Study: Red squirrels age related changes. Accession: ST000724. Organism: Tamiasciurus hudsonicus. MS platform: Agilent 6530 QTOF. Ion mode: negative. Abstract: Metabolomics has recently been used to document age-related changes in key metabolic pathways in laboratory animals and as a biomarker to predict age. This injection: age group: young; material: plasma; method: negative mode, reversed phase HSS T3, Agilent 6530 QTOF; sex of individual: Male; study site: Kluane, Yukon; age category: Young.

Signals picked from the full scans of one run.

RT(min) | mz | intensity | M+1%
16.59 | 530.279 | 1.2e4 | 30
16.93 | 304.155 | 1.3e4 | 20
16.95 | 329.233 | 5.1e4 | 19
17.00 | 343.177 | 1.5e5 | 18
17.22 | 402.250 | 1.1e4 | 26
17.23 | 301.202 | 2.2e4 | 20
17.50 | 187.134 | 1.1e5 | 11
17.53 | 194.082 | 5.5e4 | 11
17.61 | 388.271 | 3.0e4 | 25
17.63 | 287.223 | 2.9e4 | 18
17.68 | 533.240 | 3.2e4 | 30
17.79 | 249.149 | 1.8e4 | 16
17.87 | 333.207 | 1.9e4 | 22
17.93 | 559.219 | 2.1e4 | 35
18.02 | 551.323 | 1.3e4 | 30
18.03 | 541.335 | 1.4e4 | 35
18.13 | 243.160 | 2.1e4 | 18
18.25 | 331.192 | 1.7e4 | 21
18.29 | 339.103 | 1.9e4 | 23
18.31 | 333.207 | 1.9e4 | 22
18.33 | 119.036 | 1.7e4 | -
18.34 | 381.228 | 4.5e4 | 24
18.35 | 335.223 | 6.9e4 | 22
18.43 | 660.168 | 3.1e4 | 42
18.50 | 582.272 | 4.2e4 | 32
18.53 | 514.286 | 2.6e6 | 31
18.56 | 195.811 | 1.7e4 | -
18.56 | 333.207 | 1.1e4 | 22
18.57 | 197.808 | 2.0e4 | -
18.57 | 950.494 | 1.7e4 | 60
18.57 | 596.044 | 1.6e4 | 29
18.58 | 435.203 | 5.5e5 | 24
18.58 | 871.413 | 6.3e4 | 51
18.58 | 471.179 | 2.6e4 | 26
18.58 | 972.476 | 2.0e4 | 53
18.59 | 503.190 | 1.4e4 | 27
18.68 | 215.165 | 1.6e4 | 16
18.76 | 475.285 | 1.2e4 | 27
18.77 | 321.077 | 4.7e4 | 21
18.86 | 411.204 | 1.2e4 | 25
18.87 | 333.207 | 1.6e4 | 20
18.99 | 578.355 | 4.6e4 | 33
19.07 | 541.338 | 2.6e4 | 32
19.07 | 515.233 | 1.4e4 | 34
19.22 | 333.207 | 1.6e4 | 23
19.27 | 329.233 | 1.7e4 | 23
19.29 | 371.207 | 2.8e4 | 21
19.32 | 315.197 | 1.3e4 | 21
19.39 | 416.302 | 7.5e4 | 24
19.42 | 854.527 | 1.1e4 | 53
19.42 | 437.219 | 5.5e5 | 24
19.42 | 875.445 | 6.4e4 | 51
19.42 | 505.205 | 2.8e4 | 26
19.42 | 473.195 | 2.5e4 | -
19.42 | 897.426 | 1.2e4 | 46
19.47 | 315.197 | 3.7e4 | 22
19.49 | 333.207 | 4.5e4 | 22
19.58 | 335.223 | 7.0e4 | 21
19.68 | 525.344 | 1.1e5 | 30
19.68 | 515.315 | 2.8e4 | 32
19.74 | 317.212 | 2.9e4 | 20
19.74 | 604.328 | 1.4e4 | 36
19.78 | 243.196 | 2.2e4 | 15
19.81 | 411.202 | 4.0e4 | 21
19.86 | 351.088 | 5.5e4 | 23
19.88 | 112.986 | 1.7e4 | -
19.88 | 604.328 | 1.6e4 | 33
20.03 | 525.345 | 6.7e5 | 32
20.03 | 515.316 | 1.4e5 | 30
20.03 | 995.661 | 4.0e4 | 65
20.19 | 566.277 | 1.9e4 | 32
20.20 | 498.291 | 4.9e5 | 28
20.24 | 311.223 | 5.0e4 | 20
20.35 | 611.380 | 2.3e4 | 36
20.42 | 385.224 | 2.2e5 | 20
20.42 | 453.211 | 1.3e4 | 24
20.43 | 271.191 | 1.3e4 | 16
20.53 | 465.212 | 1.2e4 | 24
20.53 | 397.224 | 1.7e5 | 22
20.59 | 407.281 | 7.8e4 | 26
20.59 | 453.286 | 2.3e4 | 27
20.59 | 443.257 | 1.6e4 | 27
20.62 | 431.338 | 3.3e4 | 25
20.62 | 317.212 | 3.2e4 | 22
20.68 | 335.223 | 3.8e4 | 23
20.70 | 293.212 | 7.2e4 | 20
20.80 | 373.224 | 7.1e4 | 20
20.81 | 315.197 | 2.0e4 | 26
20.83 | 444.333 | 1.3e4 | 33
20.88 | 315.253 | 4.1e4 | 21
20.97 | 445.297 | 1.6e4 | 32
20.99 | 130.944 | 1.5e4 | -
21.02 | 313.181 | 1.9e4 | 19
21.03 | 313.236 | 2.1e4 | 20
21.06 | 100.934 | 1.1e4 | 15
21.16 | 399.238 | 1.2e4 | 24
21.23 | 317.212 | 5.5e4 | 22
21.23 | 309.207 | 1.8e4 | 22
21.29 | 315.255 | 1.7e5 | 18
21.29 | 285.207 | 3.8e4 | 17
21.29 | 351.231 | 3.0e4 | 19
21.31 | 387.312 | 1.3e4 | 24
21.40 | 265.148 | 2.5e4 | 16
21.45 | 295.228 | 1.4e5 | 20
21.46 | 331.206 | 1.2e4 | 20
21.53 | 271.228 | 3.2e4 | 20
21.53 | 299.222 | 1.2e4 | 21
21.56 | 315.197 | 7.5e4 | 22
21.56 | 376.201 | 3.0e4 | 47
21.57 | 753.407 | 3.4e4 | 44
21.58 | 119.036 | 7.4e4 | 6
21.58 | 112.986 | 3.0e4 | 4
21.59 | 295.228 | 2.4e5 | 18
21.59 | 331.206 | 2.0e4 | 19
21.59 | 363.216 | 1.5e4 | 20
21.60 | 293.212 | 1.7e4 | 20
21.64 | 512.300 | 4.8e4 | 27
21.68 | 271.227 | 1.4e4 | 18
21.70 | 431.280 | 1.1e4 | 27
21.71 | 311.223 | 2.4e5 | 18
21.71 | 562.315 | 2.8e4 | 32
21.71 | 333.204 | 2.4e4 | 20
21.71 | 359.223 | 1.2e4 | 24
21.73 | 297.153 | 4.2e4 | -
21.73 | 538.315 | 3.7e4 | 26
21.75 | 401.233 | 1.1e4 | 27
21.78 | 299.223 | 1.5e4 | 19
21.79 | 295.228 | 5.8e4 | 19
21.83 | 378.243 | 6.6e4 | 22
21.83 | 319.228 | 3.8e4 | 22
21.83 | 130.944 | 4.0e4 | 14
21.83 | 586.315 | 3.6e4 | 31
21.83 | 333.220 | 2.7e4 | 21
21.83 | 365.231 | 2.2e4 | 25
21.83 | 355.203 | 1.3e4 | 20
21.84 | 199.170 | 1.8e5 | 13
21.84 | 337.239 | 5.6e4 | 22
21.84 | 267.158 | 2.9e4 | 15
21.84 | 318.069 | 2.0e4 | -
21.84 | 482.273 | 1.9e4 | -
21.84 | 245.175 | 1.6e4 | 15
21.84 | 116.928 | 1.6e4 | -
21.84 | 299.098 | 1.6e4 | 28
21.84 | 421.329 | 1.2e4 | 29
21.86 | 361.206 | 2.5e4 | 21
21.86 | 120.996 | 1.6e4 | -
21.86 | 498.264 | 1.2e4 | -
21.87 | 562.316 | 2.2e5 | 29
21.87 | 552.287 | 3.3e4 | 30
21.87 | 526.314 | 1.2e4 | 27
21.87 | 630.303 | 1.2e4 | 32
21.88 | 814.559 | 1.5e4 | 47
21.89 | 538.316 | 2.0e5 | 26
21.89 | 298.247 | 5.0e4 | -
21.89 | 528.287 | 3.2e4 | 26
21.89 | 474.263 | 2.8e4 | 28
21.89 | 790.560 | 1.9e4 | 49
21.90 | 343.083 | 1.8e5 | 19
21.90 | 331.226 | 2.7e4 | 23
21.90 | 709.154 | 1.5e4 | 39
21.90 | 894.518 | 1.1e4 | 52
21.91 | 870.519 | 7.3e4 | 46
21.91 | 743.273 | 1.1e4 | 48
21.92 | 377.202 | 3.9e5 | 19
21.92 | 136.992 | 2.8e5 | 4
21.92 | 755.410 | 2.0e5 | 41
21.92 | 413.178 | 7.1e4 | 21
21.92 | 477.127 | 4.5e4 | 34
21.92 | 777.390 | 4.0e4 | 41
21.92 | 445.188 | 3.0e4 | 20
21.93 | 297.244 | 2.6e5 | -
21.93 | 357.265 | 2.3e4 | 23
21.93 | 435.160 | 1.5e4 | 22
21.93 | 450.263 | 1.4e4 | 21
21.94 | 349.239 | 9.1e4 | 24
21.96 | 429.300 | 1.1e4 | 33
22.00 | 554.303 | 9.6e4 | 28
22.00 | 632.319 | 3.2e4 | 30
22.00 | 249.150 | 1.5e4 | 17
22.01 | 564.332 | 8.3e5 | 30
22.03 | 995.611 | 1.8e4 | 59
22.04 | 476.280 | 2.5e5 | 24
22.04 | 588.332 | 1.3e5 | 30
22.04 | 526.316 | 8.4e4 | 25
22.04 | 317.213 | 3.5e4 | 23
22.04 | 377.271 | 1.4e4 | -
22.04 | 578.304 | 1.8e4 | 32
22.04 | 380.258 | 1.7e4 | -
22.04 | 516.287 | 1.2e4 | 28
22.05 | 100.934 | 2.8e4 | -
22.06 | 500.279 | 7.7e4 | 27
22.06 | 460.365 | 3.9e4 | 29
22.06 | 450.336 | 3.4e4 | 28
22.07 | 524.278 | 1.3e4 | 31
22.09 | 321.174 | 3.7e4 | 17
22.09 | 313.238 | 8.3e4 | 19
22.09 | 311.169 | 1.1e4 | -
22.09 | 885.550 | 1.1e4 | -
22.11 | 632.318 | 2.9e4 | 28
22.12 | 554.303 | 8.8e4 | 29
